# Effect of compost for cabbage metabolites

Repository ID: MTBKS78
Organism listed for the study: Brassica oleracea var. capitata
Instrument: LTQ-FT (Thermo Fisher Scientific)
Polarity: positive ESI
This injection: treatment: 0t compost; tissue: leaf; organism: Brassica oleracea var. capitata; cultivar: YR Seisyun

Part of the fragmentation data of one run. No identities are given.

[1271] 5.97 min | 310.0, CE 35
175.0 = 0.04
177.0 = 0.06
202.1 = 0.10
204.0 = 0.18
208.1 = 0.04
209.1 = 0.07
210.1 = 0.04
211.2 = 0.03
244.0 = 0.29
245.1 = 0.13
246.1 = 0.55
247.1 = 0.08
267.9 = 0.58
280.9 = 0.06
282.0 = 1.00

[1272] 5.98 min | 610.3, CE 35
195.2 = 0.14
236.2 = 0.07
365.2 = 0.11
366.2 = 0.05
368.1 = 0.09
369.2 = 0.03
397.2 = 0.93
398.4 = 0.24
436.1 = 0.14
448.2 = 1.00
449.2 = 0.26
577.3 = 0.22
578.3 = 0.09
592.3 = 0.04

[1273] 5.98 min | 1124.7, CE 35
994.6 = 0.06
995.6 = 0.06
1038.7 = 0.05
1065.7 = 0.81
1066.6 = 1.00
1095.6 = 0.03
1096.7 = 0.04
1105.7 = 0.18
1106.6 = 0.26

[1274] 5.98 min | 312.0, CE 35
177.0 = 0.06
204.0 = 0.18
205.1 = 0.03
206.1 = 0.10
208.1 = 0.03
209.1 = 0.03
210.1 = 0.07
211.1 = 0.06
245.2 = 0.06
246.0 = 0.57
247.0 = 0.14
248.1 = 0.31
249.1 = 0.05
269.2 = 0.04
270.0 = 0.49
283.2 = 0.16
284.0 = 1.00

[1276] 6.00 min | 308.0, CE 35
175.0 = 0.08
202.0 = 0.30
208.2 = 0.07
209.2 = 0.08
238.0 = 0.04
244.1 = 0.85
245.1 = 0.14
265.9 = 0.53
280.1 = 1.00

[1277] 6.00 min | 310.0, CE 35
175.2 = 0.03
177.0 = 0.05
202.0 = 0.08
204.1 = 0.15
208.1 = 0.06
209.0 = 0.06
244.1 = 0.27
245.1 = 0.06
246.1 = 0.54
247.1 = 0.07
268.0 = 0.49
282.1 = 1.00

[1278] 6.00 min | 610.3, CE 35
195.2 = 0.13
236.2 = 0.06
365.3 = 0.12
366.3 = 0.04
368.2 = 0.11
397.3 = 0.96
398.3 = 0.23
436.2 = 0.15
448.2 = 1.00
449.3 = 0.25
577.3 = 0.21
578.3 = 0.08
592.2 = 0.04

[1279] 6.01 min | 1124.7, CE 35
994.6 = 0.07
995.7 = 0.06
1037.7 = 0.03
1038.7 = 0.03
1065.7 = 1.00
1066.6 = 0.78
1095.7 = 0.04
1105.6 = 0.22
1106.7 = 0.20

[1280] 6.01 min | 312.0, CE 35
177.1 = 0.06
204.0 = 0.16
206.1 = 0.09
210.1 = 0.04
211.1 = 0.05
242.1 = 0.04
245.1 = 0.03
246.0 = 0.52
247.1 = 0.13
248.1 = 0.25
249.1 = 0.04
269.5 = 0.11
270.1 = 0.38
283.2 = 0.12
284.0 = 1.00

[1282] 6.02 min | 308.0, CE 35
175.0 = 0.09
202.1 = 0.27
208.1 = 0.08
209.1 = 0.09
244.0 = 0.88
245.1 = 0.11
265.9 = 0.47
280.0 = 1.00

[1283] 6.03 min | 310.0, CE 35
177.1 = 0.05
202.1 = 0.09
204.1 = 0.16
208.2 = 0.05
209.1 = 0.06
244.0 = 0.26
245.2 = 0.10
246.1 = 0.51
247.1 = 0.08
268.0 = 0.51
282.0 = 1.00

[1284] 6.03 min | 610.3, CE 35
195.2 = 0.14
224.2 = 0.03
236.2 = 0.08
365.3 = 0.11
366.2 = 0.04
368.2 = 0.10
397.3 = 0.95
398.3 = 0.27
436.1 = 0.16
437.2 = 0.04
448.2 = 1.00
449.3 = 0.31
577.3 = 0.21
578.3 = 0.10
591.4 = 0.04
592.2 = 0.04

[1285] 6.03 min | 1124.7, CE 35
994.6 = 0.08
995.7 = 0.05
1037.7 = 0.04
1038.7 = 0.04
1065.7 = 1.00
1066.6 = 0.90
1095.7 = 0.04
1096.7 = 0.03
1105.7 = 0.22
1106.7 = 0.22

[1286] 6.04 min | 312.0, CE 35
176.9 = 0.07
204.0 = 0.22
206.0 = 0.09
209.1 = 0.04
210.1 = 0.07
211.2 = 0.08
226.9 = 0.03
242.0 = 0.03
245.2 = 0.05
246.1 = 0.62
247.1 = 0.16
248.0 = 0.35
249.2 = 0.03
269.0 = 0.03
270.0 = 0.59
283.2 = 0.17
284.1 = 1.00

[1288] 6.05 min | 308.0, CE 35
175.1 = 0.08
202.0 = 0.24
208.1 = 0.08
209.1 = 0.07
237.9 = 0.04
244.1 = 0.89
245.1 = 0.14
266.0 = 0.55
280.0 = 1.00

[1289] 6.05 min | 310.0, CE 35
175.1 = 0.03
177.0 = 0.05
202.1 = 0.09
204.0 = 0.16
208.1 = 0.05
209.1 = 0.07
210.2 = 0.04
244.0 = 0.25
245.2 = 0.09
246.1 = 0.57
247.2 = 0.08
267.9 = 0.53
282.0 = 1.00

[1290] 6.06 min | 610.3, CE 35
195.1 = 0.13
236.3 = 0.07
365.3 = 0.11
366.2 = 0.04
368.2 = 0.10
397.2 = 0.83
398.2 = 0.20
436.1 = 0.14
448.2 = 1.00
449.2 = 0.22
577.2 = 0.18
578.3 = 0.07
592.2 = 0.03

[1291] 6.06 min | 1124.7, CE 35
994.6 = 0.08
995.7 = 0.07
1037.7 = 0.03
1038.7 = 0.04
1065.7 = 1.00
1066.6 = 0.96
1096.7 = 0.03
1105.6 = 0.24
1106.7 = 0.23

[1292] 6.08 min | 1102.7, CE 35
339.4 = 0.05
391.3 = 0.03
485.3 = 0.18
486.3 = 0.16
504.2 = 0.05
598.4 = 0.04
607.3 = 0.10
632.3 = 0.03
647.3 = 0.34
648.3 = 0.13
665.2 = 1.00
666.3 = 0.43
745.3 = 0.06
874.5 = 0.03
891.5 = 0.06
892.4 = 0.12
971.6 = 0.05
988.4 = 0.04
1043.4 = 0.14
1044.5 = 0.11
1083.5 = 0.21
1084.7 = 0.24

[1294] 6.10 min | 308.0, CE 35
175.1 = 0.08
180.1 = 0.03
202.1 = 0.26
208.1 = 0.06
209.2 = 0.09
244.0 = 0.87
245.1 = 0.13
265.9 = 0.54
280.0 = 1.00

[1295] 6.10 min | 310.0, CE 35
174.9 = 0.03
177.0 = 0.06
202.0 = 0.11
204.0 = 0.18
208.0 = 0.04
209.1 = 0.04
244.1 = 0.29
245.2 = 0.05
246.1 = 0.57
247.0 = 0.11
267.9 = 0.47
282.0 = 1.00

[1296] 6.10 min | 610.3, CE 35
195.1 = 0.13
236.2 = 0.07
365.3 = 0.12
366.3 = 0.03
368.2 = 0.11
397.3 = 0.97
398.3 = 0.21
436.1 = 0.14
448.2 = 1.00
449.3 = 0.23
577.3 = 0.22
578.3 = 0.08
592.3 = 0.03

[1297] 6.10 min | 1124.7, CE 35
994.6 = 0.06
995.7 = 0.07
1037.7 = 0.03
1038.7 = 0.04
1065.1 = 0.04
1065.7 = 0.83
1066.6 = 1.00
1095.6 = 0.04
1096.6 = 0.04
1105.6 = 0.20
1106.6 = 0.27

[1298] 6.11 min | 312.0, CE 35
177.0 = 0.05
178.9 = 0.04
204.0 = 0.20
206.0 = 0.10
210.0 = 0.05
211.1 = 0.08
245.2 = 0.05
246.1 = 0.59
247.1 = 0.13
248.1 = 0.28
249.1 = 0.05
269.9 = 0.54
283.2 = 0.15
284.0 = 1.00

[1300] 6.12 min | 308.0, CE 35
175.1 = 0.09
180.2 = 0.04
202.1 = 0.27
208.1 = 0.07
209.1 = 0.10
238.0 = 0.04
244.1 = 0.89
245.2 = 0.13
266.0 = 0.54
280.0 = 1.00

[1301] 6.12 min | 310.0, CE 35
177.1 = 0.08
202.1 = 0.11
204.1 = 0.21
208.1 = 0.05
209.1 = 0.04
210.0 = 0.04
244.0 = 0.30
245.1 = 0.06
246.1 = 0.64
247.2 = 0.12
268.0 = 0.57
282.0 = 1.00

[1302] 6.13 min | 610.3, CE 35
195.1 = 0.13
236.1 = 0.08
365.2 = 0.11
366.3 = 0.05
368.2 = 0.11
397.2 = 0.84
398.3 = 0.34
434.2 = 0.03
436.2 = 0.15
437.3 = 0.05
448.2 = 1.00
449.3 = 0.35
577.3 = 0.20
578.3 = 0.09
592.3 = 0.03

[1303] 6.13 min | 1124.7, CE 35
994.6 = 0.04
995.7 = 0.07
1038.7 = 0.03
1065.7 = 0.48
1066.6 = 1.00
1105.7 = 0.11
1106.7 = 0.26

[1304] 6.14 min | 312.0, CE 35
177.1 = 0.05
204.0 = 0.20
206.0 = 0.09
208.2 = 0.03
209.2 = 0.03
210.1 = 0.06
211.2 = 0.06
242.0 = 0.04
246.0 = 0.63
247.1 = 0.15
248.1 = 0.30
249.1 = 0.04
269.1 = 0.05
269.9 = 0.52
283.1 = 0.12
284.0 = 1.00

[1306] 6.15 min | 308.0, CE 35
175.1 = 0.08
180.2 = 0.04
202.1 = 0.25
208.1 = 0.06
209.2 = 0.06
244.1 = 0.84
245.1 = 0.10
266.0 = 0.50
280.0 = 1.00

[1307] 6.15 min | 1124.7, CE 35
994.6 = 0.03
995.6 = 0.07
1038.6 = 0.03
1065.7 = 0.33
1066.6 = 1.00
1096.7 = 0.04
1105.7 = 0.07
1106.6 = 0.25

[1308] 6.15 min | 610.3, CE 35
195.1 = 0.14
236.2 = 0.08
365.3 = 0.11
366.3 = 0.05
368.2 = 0.09
369.3 = 0.04
397.3 = 0.85
398.3 = 0.37
436.2 = 0.15
437.2 = 0.04
448.2 = 1.00
449.3 = 0.34
577.3 = 0.19
578.4 = 0.14
592.2 = 0.03

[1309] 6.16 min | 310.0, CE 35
177.1 = 0.04
182.1 = 0.03
202.1 = 0.11
203.9 = 0.20
208.3 = 0.05
209.2 = 0.05
244.1 = 0.27
245.1 = 0.07
246.1 = 0.59
247.0 = 0.09
267.9 = 0.27
282.0 = 1.00
291.1 = 0.04
292.2 = 0.04

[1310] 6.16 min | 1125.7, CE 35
443.0 = 0.04
864.8 = 0.03
908.5 = 0.03
996.0 = 0.04
1066.7 = 0.30
1067.7 = 1.00
1098.0 = 0.06
1107.1 = 0.05
1107.8 = 0.10

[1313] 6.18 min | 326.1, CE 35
127.1 = 0.04
145.1 = 0.06
146.0 = 0.05
163.0 = 0.09
164.0 = 0.07
224.1 = 0.03
248.0 = 0.05
254.1 = 0.10
259.0 = 0.06
260.0 = 0.13
264.2 = 0.04
269.2 = 0.08
272.0 = 0.32
282.1 = 0.12
289.3 = 0.27
290.0 = 1.00
308.0 = 0.07

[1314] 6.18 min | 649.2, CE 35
265.3 = 1.00
324.8 = 0.35
621.2 = 0.65
631.7 = 0.69

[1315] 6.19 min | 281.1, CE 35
152.1 = 0.06
217.1 = 1.00

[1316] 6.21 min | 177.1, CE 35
61.1 = 0.24
134.1 = 1.00

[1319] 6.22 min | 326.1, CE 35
127.1 = 0.04
128.2 = 0.04
145.1 = 0.04
146.2 = 0.04
162.9 = 0.08
164.0 = 0.07
248.1 = 0.04
254.1 = 0.10
259.8 = 0.12
269.3 = 0.08
272.1 = 0.31
282.2 = 0.11
288.9 = 0.09
289.8 = 1.00
308.0 = 0.09

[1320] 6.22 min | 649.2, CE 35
289.0 = 1.00
411.1 = 0.46
428.4 = 0.14
630.5 = 0.75
